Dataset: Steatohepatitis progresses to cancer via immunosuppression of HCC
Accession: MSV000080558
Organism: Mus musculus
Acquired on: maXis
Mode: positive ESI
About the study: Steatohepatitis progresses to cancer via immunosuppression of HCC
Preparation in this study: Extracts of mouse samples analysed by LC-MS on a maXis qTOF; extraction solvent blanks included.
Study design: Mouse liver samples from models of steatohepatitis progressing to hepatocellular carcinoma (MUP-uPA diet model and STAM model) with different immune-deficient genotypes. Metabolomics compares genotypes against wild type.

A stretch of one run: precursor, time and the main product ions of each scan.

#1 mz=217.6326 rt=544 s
81.073 18%
95.085 14%
96.091 9%
97.100 5%
105.074 5%
107.088 14%
108.089 5%
121.101 7%
131.003 40%
133.101 5%
149.012 63%
150.015 5%
150.139 6%
167.023 27%
177.107 5%
181.156 5%
197.121 70%
199.119 9%
206.124 100%
207.121 10%
215.136 9%
216.127 9%

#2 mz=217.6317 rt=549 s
81.051 4%
81.072 4%
95.086 10%
109.102 4%
112.990 4%
123.119 7%
131.001 21%
133.103 5%
147.111 4%
149.012 45%
167.025 17%
175.146 4%
183.119 4%
194.968 4%
197.120 62%
198.125 9%
204.965 4%
205.116 5%
206.074 10%
206.126 100%
207.183 5%
215.129 11%

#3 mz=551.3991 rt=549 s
112.029 5%
119.085 4%
131.004 6%
149.012 10%
197.123 8%
198.120 4%
206.129 9%
223.052 4%
243.139 6%
258.118 4%
263.236 5%
337.206 13%
361.232 4%
371.223 4%
374.258 100%
374.761 42%
375.262 11%
548.336 4%
548.390 4%
548.906 5%
549.380 4%
551.396 11%

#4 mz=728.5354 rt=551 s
131.002 4%
206.124 3%
319.194 3%
337.204 13%
374.258 40%
374.759 24%
375.262 6%
377.266 100%
378.270 16%
551.397 25%
551.899 17%
552.401 6%

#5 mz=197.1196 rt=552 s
80.081 11%
81.074 30%
82.980 8%
83.052 6%
95.088 16%
98.975 12%
104.988 9%
107.084 7%
109.099 14%
111.118 9%
112.992 24%
119.005 7%
131.002 48%
137.122 7%
149.010 100%
155.023 5%
167.026 50%
167.142 11%
175.153 9%
179.149 7%
185.018 8%
197.120 51%

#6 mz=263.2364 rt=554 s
79.056 7%
85.065 4%
93.071 5%
95.086 11%
97.076 7%
97.103 5%
105.067 5%
109.100 5%
121.035 8%
133.101 6%
135.116 5%
149.001 7%
153.134 5%
179.115 4%
179.183 7%
203.181 5%
206.123 7%
219.805 6%
243.144 11%
245.222 8%
246.219 7%
263.233 100%

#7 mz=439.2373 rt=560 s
80.949 15%
82.947 6%
84.050 7%
93.073 5%
119.076 6%
149.130 6%
188.066 5%
195.132 5%
239.149 9%
313.285 5%
319.197 19%
337.202 100%
338.210 12%
355.222 8%
357.238 5%
378.273 8%
387.257 6%
391.783 5%
393.225 37%
421.355 5%
437.250 5%
437.289 8%

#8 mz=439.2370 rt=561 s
82.949 19%
93.118 12%
193.166 9%
217.160 12%
229.964 11%
248.092 12%
268.872 8%
308.711 9%
319.194 18%
320.137 7%
337.204 100%
338.198 16%
339.146 9%
355.215 30%
385.300 9%
393.235 51%
394.246 25%
419.259 9%
421.339 27%
423.324 10%
437.348 13%
439.236 28%

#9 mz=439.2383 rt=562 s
80.949 7%
82.948 12%
149.135 7%
153.004 5%
158.079 6%
165.131 5%
181.121 5%
196.109 5%
250.124 6%
287.237 5%
313.272 6%
319.197 17%
325.097 5%
337.206 100%
338.214 25%
341.185 7%
386.270 7%
393.229 33%
402.725 6%
421.351 8%
437.318 8%
439.238 15%

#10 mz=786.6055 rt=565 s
184.073 100%
185.077 8%
319.197 8%
337.204 12%
338.216 4%
393.233 5%
429.203 3%
436.235 4%
486.264 5%
782.572 5%
783.480 4%
783.572 14%
784.578 5%
786.601 17%

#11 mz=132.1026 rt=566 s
86.098 100%
97.011 4%
111.019 3%
132.103 62%

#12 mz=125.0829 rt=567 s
84.962 17%
106.029 23%
125.084 100%

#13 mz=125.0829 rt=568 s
84.960 100%
102.971 59%
115.966 68%

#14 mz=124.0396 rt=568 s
99.954 6%
124.039 100%

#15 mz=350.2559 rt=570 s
82.981 16%
93.024 15%
96.092 13%
112.029 100%
127.153 14%
131.003 60%
153.006 20%
183.065 15%
184.069 12%
223.025 15%
223.046 21%
231.140 48%
235.096 18%
240.131 15%
264.266 22%
298.189 13%
313.210 13%
313.277 15%
317.204 30%
331.213 37%
333.227 12%
347.407 12%

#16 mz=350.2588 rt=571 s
85.104 13%
112.026 13%
114.025 17%
126.031 9%
131.002 9%
147.106 12%
149.015 8%
167.022 12%
184.076 17%
187.082 7%
226.956 9%
231.146 11%
240.160 10%
241.072 8%
266.150 8%
295.190 9%
313.212 10%
327.761 10%
331.217 42%
332.217 11%
342.122 12%
350.257 100%

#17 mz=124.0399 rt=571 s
80.051 4%
82.948 4%
84.957 4%
96.045 5%
124.040 100%

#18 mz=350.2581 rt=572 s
83.087 11%
87.949 12%
112.030 40%
121.034 22%
125.000 11%
131.010 13%
149.012 24%
151.088 10%
167.026 11%
223.020 10%
223.048 31%
231.143 52%
283.154 12%
301.176 11%
313.207 16%
327.759 11%
331.215 23%
332.214 11%
337.271 15%
347.018 15%
348.267 17%
350.259 100%

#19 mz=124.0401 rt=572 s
78.039 3%
110.035 6%
124.040 100%

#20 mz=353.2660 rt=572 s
82.068 6%
106.069 5%
119.089 9%
184.073 14%
201.026 7%
205.012 5%
213.071 5%
217.084 6%
245.223 5%
264.269 8%
265.963 6%
273.177 9%
286.706 6%
311.160 5%
312.190 5%
329.163 7%
331.219 6%
334.248 8%
336.321 6%
339.230 6%
351.261 17%
353.266 100%

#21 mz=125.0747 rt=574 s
84.045 29%
84.959 100%
107.063 27%
123.090 36%

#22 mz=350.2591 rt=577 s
85.103 7%
90.018 10%
98.106 9%
112.030 29%
149.011 8%
167.070 9%
170.996 6%
184.077 19%
199.044 8%
203.016 9%
223.048 15%
231.136 13%
240.143 11%
303.690 8%
306.965 8%
309.954 9%
313.212 20%
327.154 10%
331.210 8%
332.222 12%
348.247 9%
350.260 100%

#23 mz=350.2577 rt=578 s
131.002 6%
149.013 12%
155.177 4%
166.173 4%
167.024 10%
174.992 3%
223.043 8%
231.142 10%
239.235 7%
240.238 10%
241.148 3%
257.255 4%
313.206 25%
313.269 9%
314.271 6%
331.218 16%
331.289 4%
333.203 4%
343.299 6%
343.783 5%
348.262 6%
350.260 100%

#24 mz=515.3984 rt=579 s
106.067 3%
112.026 4%
142.030 5%
223.050 9%
231.143 21%
313.205 11%
331.214 12%
332.218 4%
349.242 3%
350.258 100%
350.761 26%
351.252 8%
359.266 5%
387.246 6%
405.251 3%
513.356 5%
515.396 25%

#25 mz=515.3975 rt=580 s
131.002 6%
142.029 4%
203.128 3%
223.048 6%
231.146 13%
240.149 3%
295.200 4%
313.203 14%
331.217 20%
332.220 3%
350.257 100%
350.759 56%
351.262 7%
351.763 5%
359.269 3%
387.246 10%
405.250 3%
513.355 4%
515.394 22%

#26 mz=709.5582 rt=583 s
184.073 5%
185.078 3%
223.047 3%
231.140 3%
244.150 3%
353.265 100%
354.268 25%
355.275 4%
363.269 10%
363.768 3%
377.272 4%
379.280 78%
380.285 20%
381.280 4%
528.401 3%
541.906 3%

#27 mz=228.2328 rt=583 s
84.081 9%
95.084 8%
128.950 8%
148.085 11%
158.968 8%
169.027 9%
183.016 5%
189.115 9%
194.124 9%
212.084 8%
228.230 100%

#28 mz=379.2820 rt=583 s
83.090 2%
109.102 2%
112.021 2%
121.032 2%
122.030 2%
149.010 4%
159.052 2%
177.131 2%
214.838 3%
224.046 2%
241.093 2%
244.150 3%
331.267 3%
331.292 2%
340.205 5%
355.182 2%
357.199 3%
359.247 3%
376.775 8%
377.266 12%
377.780 5%
379.283 100%

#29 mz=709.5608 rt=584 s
353.264 100%
354.272 18%
363.265 6%
376.276 4%
379.282 63%
380.283 17%

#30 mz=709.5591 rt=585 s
353.266 100%
354.272 13%
363.264 5%
379.282 74%
380.282 13%

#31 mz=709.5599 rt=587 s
353.266 100%
354.269 21%
376.269 3%
379.282 87%
380.286 24%
541.413 4%

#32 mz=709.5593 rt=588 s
184.075 3%
353.266 100%
354.271 22%
363.266 3%
376.273 4%
379.282 79%
380.286 14%

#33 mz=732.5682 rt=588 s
376.274 15%
376.777 6%
379.282 100%
380.285 19%
554.422 8%
554.923 8%

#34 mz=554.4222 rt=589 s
112.027 13%
162.102 4%
167.022 5%
199.087 4%
207.131 3%
223.050 12%
244.151 14%
321.216 5%
321.301 3%
339.224 18%
340.225 4%
343.185 3%
370.978 3%
376.191 4%
376.275 100%
376.776 48%
377.284 7%
377.774 7%
378.287 3%
386.254 3%
413.263 11%
554.422 15%

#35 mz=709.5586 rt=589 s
184.071 6%
353.266 100%
354.265 18%
363.265 4%
376.272 5%
379.281 94%
380.285 20%

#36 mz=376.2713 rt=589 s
97.103 4%
112.029 13%
121.038 7%
167.009 4%
167.074 3%
223.050 10%
241.126 3%
244.149 10%
247.240 4%
254.255 3%
265.248 13%
265.278 3%
321.214 5%
339.223 17%
340.217 9%
340.301 3%
357.166 3%
357.250 3%
357.303 7%
358.231 4%
358.306 5%
376.273 100%

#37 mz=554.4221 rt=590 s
111.022 3%
112.027 7%
149.013 4%
207.130 11%
217.152 4%
223.048 15%
244.147 35%
246.144 5%
321.206 3%
339.137 4%
339.222 16%
339.284 4%
357.233 6%
376.272 100%
376.777 37%
377.289 5%
377.768 7%
378.271 6%
381.425 6%
477.200 3%
551.376 3%
554.427 25%

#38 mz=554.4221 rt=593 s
207.130 3%
223.046 5%
244.151 12%
321.209 7%
339.221 30%
340.224 6%
357.231 6%
376.274 100%
376.776 49%
377.275 11%
378.268 5%
395.253 3%
554.422 31%

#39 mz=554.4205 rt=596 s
112.028 4%
131.004 7%
149.013 4%
207.130 3%
223.049 4%
244.149 25%
247.240 4%
253.156 3%
321.213 7%
339.218 36%
339.287 4%
340.223 7%
357.233 10%
376.273 100%
376.776 42%
377.274 15%
395.253 4%
396.789 6%
554.419 18%

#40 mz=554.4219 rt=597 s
149.010 5%
244.150 13%
321.215 4%
339.183 4%
339.220 16%
339.287 4%
340.220 5%
357.231 9%
376.274 100%
376.776 36%
377.284 13%
396.785 4%
554.423 23%

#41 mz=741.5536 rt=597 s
153.128 8%
259.049 11%
265.251 28%
339.290 10%
379.283 51%
380.285 88%
381.288 100%
382.290 23%
383.765 10%
384.246 10%
385.258 53%
386.258 28%
386.756 10%
411.214 8%
413.219 33%
414.227 12%
415.215 16%
562.408 16%
563.410 47%
563.915 32%
564.407 13%
564.912 11%

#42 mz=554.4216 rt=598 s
111.119 3%
112.031 7%
149.013 4%
207.130 4%
223.048 3%
244.153 13%
321.207 4%
339.219 22%
357.229 7%
376.274 100%
376.776 33%
377.273 10%
377.776 4%
378.270 5%
395.245 4%
396.795 4%
413.257 5%
554.422 20%

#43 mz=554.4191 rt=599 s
111.120 4%
114.112 4%
131.002 5%
207.134 4%
244.148 13%
339.218 28%
339.289 4%
340.227 5%
357.230 11%
376.272 100%
376.775 35%
377.275 5%
385.279 3%
395.246 4%
413.254 5%
554.414 21%

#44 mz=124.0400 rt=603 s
78.035 7%
124.040 100%

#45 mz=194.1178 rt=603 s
130.064 8%
135.047 10%
136.043 17%
165.057 10%
194.116 100%

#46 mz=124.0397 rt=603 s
81.070 7%
124.040 100%

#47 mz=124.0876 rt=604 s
115.965 3%
124.088 100%

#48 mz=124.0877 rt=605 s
114.034 6%
124.088 100%

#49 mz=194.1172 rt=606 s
84.083 11%
134.074 11%
135.047 53%
136.047 13%
140.028 8%
153.109 9%
154.966 7%
155.035 6%
158.023 9%
194.116 100%

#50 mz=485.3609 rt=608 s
86.098 1%
106.066 1%
143.087 1%
161.037 1%
173.097 1%
193.996 1%
252.082 1%
288.975 2%
292.141 1%
302.150 1%
311.986 2%
317.185 2%
329.125 1%
339.219 1%
357.222 1%
358.156 1%
360.183 2%
482.383 2%
482.413 2%
483.342 2%
483.381 11%
485.360 100%

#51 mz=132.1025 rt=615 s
86.098 94%
88.102 3%
115.973 4%
121.028 4%
132.103 100%

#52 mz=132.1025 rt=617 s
86.098 88%
110.024 3%
111.020 4%
112.029 3%
132.102 100%

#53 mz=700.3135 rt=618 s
184.072 41%
659.287 100%
660.292 37%
661.296 8%
677.301 4%

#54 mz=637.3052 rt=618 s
147.118 4%
227.049 1%
239.046 2%
337.024 17%
338.030 2%
393.088 11%
394.091 4%
525.178 10%
526.182 3%
581.172 2%
581.243 43%
582.245 10%
583.255 2%
637.305 100%

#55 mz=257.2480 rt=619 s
85.103 87%
121.025 84%
121.110 97%
139.989 97%
150.141 90%
205.018 94%
212.108 61%
214.949 100%
223.153 61%

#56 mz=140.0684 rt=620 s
75.101 9%
98.097 13%
115.960 12%
140.069 100%

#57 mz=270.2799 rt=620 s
97.101 4%
122.108 6%
157.124 9%
186.946 7%
195.130 10%
202.099 10%
210.088 9%
229.128 7%
270.278 100%

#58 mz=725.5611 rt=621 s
86.099 5%
146.979 14%
284.162 4%
409.327 3%
502.509 2%
542.491 32%
543.495 8%
578.844 2%
581.243 3%
637.304 6%
659.290 17%
660.291 5%
666.380 3%
666.481 20%
667.483 9%
668.489 5%
685.438 15%
686.445 5%
687.736 3%
722.494 3%
723.395 4%
725.559 100%

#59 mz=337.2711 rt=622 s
80.903 4%
80.949 7%
85.104 5%
149.130 6%
213.111 6%
215.131 5%
226.051 5%
227.155 4%
257.245 5%
264.092 4%
270.928 4%
273.021 8%
275.253 6%
295.169 5%
295.199 8%
303.240 5%
313.201 5%
331.178 8%
331.218 26%
332.236 9%
335.217 9%
337.272 100%

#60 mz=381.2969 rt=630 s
138.046 5%
155.043 7%
174.990 9%
184.982 6%
188.992 12%
190.009 4%
191.000 11%
203.012 5%
204.033 4%
213.039 5%
255.047 5%
339.184 8%
341.174 5%
343.182 5%
352.111 5%
357.194 38%
358.199 7%
359.189 7%
359.213 6%
360.283 5%
379.281 32%
381.296 100%

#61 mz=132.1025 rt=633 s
86.099 100%
87.100 12%
109.020 3%
111.022 4%
132.103 92%

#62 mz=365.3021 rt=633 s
172.813 4%
197.968 4%
207.212 4%
213.002 3%
245.224 3%
302.736 5%
307.270 5%
328.068 5%
331.991 7%
339.223 14%
340.213 3%
349.013 3%
357.234 6%
362.239 4%
363.291 85%
365.301 100%

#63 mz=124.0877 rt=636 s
108.013 3%
108.948 6%
122.021 5%
124.087 100%
